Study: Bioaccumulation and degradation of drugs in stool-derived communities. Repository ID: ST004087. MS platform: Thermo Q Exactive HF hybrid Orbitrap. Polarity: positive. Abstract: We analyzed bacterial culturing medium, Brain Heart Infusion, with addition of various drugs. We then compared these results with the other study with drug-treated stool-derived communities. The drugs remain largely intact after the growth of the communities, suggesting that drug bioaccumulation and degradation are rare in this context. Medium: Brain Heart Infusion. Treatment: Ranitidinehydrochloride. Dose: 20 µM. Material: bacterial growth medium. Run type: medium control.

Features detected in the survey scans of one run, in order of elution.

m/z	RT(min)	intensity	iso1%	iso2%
100.076	2.44	1.4e6	-	-
470.297	2.44	1.3e6	27	-
314.208	2.44	1.2e6	-	-
814.456	2.44	1.2e6	-	-
157.102	2.44	1.2e6	-	-
401.287	2.44	1.1e6	-	-
145.097	2.44	1.1e6	-	-
345.213	2.44	1.1e6	-	-
151.055	2.44	9.1e5	-	-
102.128	2.44	8.3e5	-	-
241.155	2.44	7.4e5	-	-
171.149	2.44	6.7e5	-	-
456.282	2.44	6.3e5	-	-
200.165	2.44	6.3e5	-	-
447.227	2.44	6.0e5	-	-
473.297	2.44	5.6e5	-	-
368.229	2.44	5.5e5	-	-
297.156	2.44	5.3e5	-	-
172.108	2.44	5.2e5	-	-
675.420	2.44	4.9e5	-	-
125.006	2.44	4.8e5	-	-
103.054	2.44	3.4e5	-	-
195.161	2.45	4.0e6	-	-
221.092	2.45	2.2e6	-	-
306.147	2.45	2.2e6	-	-
553.334	2.45	2.2e6	48	-
796.364	2.45	2.0e6	44	27
126.103	2.45	1.3e6	-	-
357.177	2.45	1.2e6	-	-
170.064	2.45	1.1e6	-	-
364.188	2.45	6.4e5	-	-
391.208	2.45	6.3e5	-	-
272.197	2.45	5.6e5	-	-
199.108	2.45	5.4e5	-	-
121.084	2.45	5.2e5	-	-
120.066	2.45	5.1e5	-	-
300.203	2.45	5.1e5	-	-
403.255	2.45	5.1e5	-	-
377.192	2.45	4.8e5	-	-
795.425	2.45	4.6e5	-	-
74.061	2.45	4.3e5	-	-
95.049	2.45	3.8e5	-	-
272.172	2.45	3.6e5	-	-
235.119	2.45	3.4e5	-	-
157.097	2.46	1.1e6	-	-
769.482	2.46	3.8e5	-	-
72.488	2.46	2.4e6	-	-
652.905	2.46	1.3e6	-	-
72.489	2.46	1.3e6	-	-
155.082	2.46	1.2e6	-	-
84.081	2.46	1.1e6	-	-
163.098	2.46	1.0e6	-	-
263.171	2.46	7.2e5	-	-
163.102	2.46	6.8e5	-	-
72.600	2.46	6.7e5	-	-
326.705	2.46	6.5e5	-	-
229.118	2.46	5.4e5	-	-
72.601	2.46	4.5e5	-	-
84.266	2.46	4.1e5	-	-
375.213	2.46	3.9e5	-	-
543.314	2.46	3.4e5	-	-
378.202	2.47	4.1e6	18	-
330.203	2.47	2.0e6	-	-
86.060	2.47	1.7e6	-	-
270.156	2.47	1.7e6	-	-
472.277	2.47	1.5e6	27	-
274.176	2.47	1.4e6	-	-
449.240	2.47	1.4e6	-	-
357.213	2.47	1.2e6	21	-
698.409	2.47	1.2e6	28	-
365.192	2.47	1.2e6	-	-
103.087	2.47	1.1e6	-	-
289.140	2.47	1.1e6	-	-
429.271	2.47	1.1e6	-	-
158.081	2.47	8.5e5	-	-
359.229	2.47	7.3e5	-	-
201.123	2.47	6.0e5	-	-
254.114	2.47	5.4e5	-	-
130.050	2.47	5.3e5	-	-
440.251	2.47	5.0e5	-	-
525.304	2.47	4.6e5	-	-
176.092	2.47	4.5e5	-	-
167.082	2.47	4.0e5	-	-
288.679	2.47	3.9e5	-	-
723.439	2.47	3.9e5	-	-
312.192	2.47	3.8e5	-	-
244.129	2.47	3.8e5	-	-
491.250	2.47	3.4e5	-	-
503.214	2.47	3.3e5	-	-
659.340	2.48	4.1e6	34	6
411.260	2.48	4.1e6	20	-
286.176	2.48	3.9e6	13	-
130.086	2.48	3.3e6	-	-
780.390	2.48	3.2e6	37	-
181.097	2.48	2.7e6	-	-
546.293	2.48	1.9e6	30	-
187.108	2.48	1.7e6	-	-
245.150	2.48	1.4e6	-	-
141.066	2.48	1.4e6	-	-
262.119	2.48	1.2e6	-	-
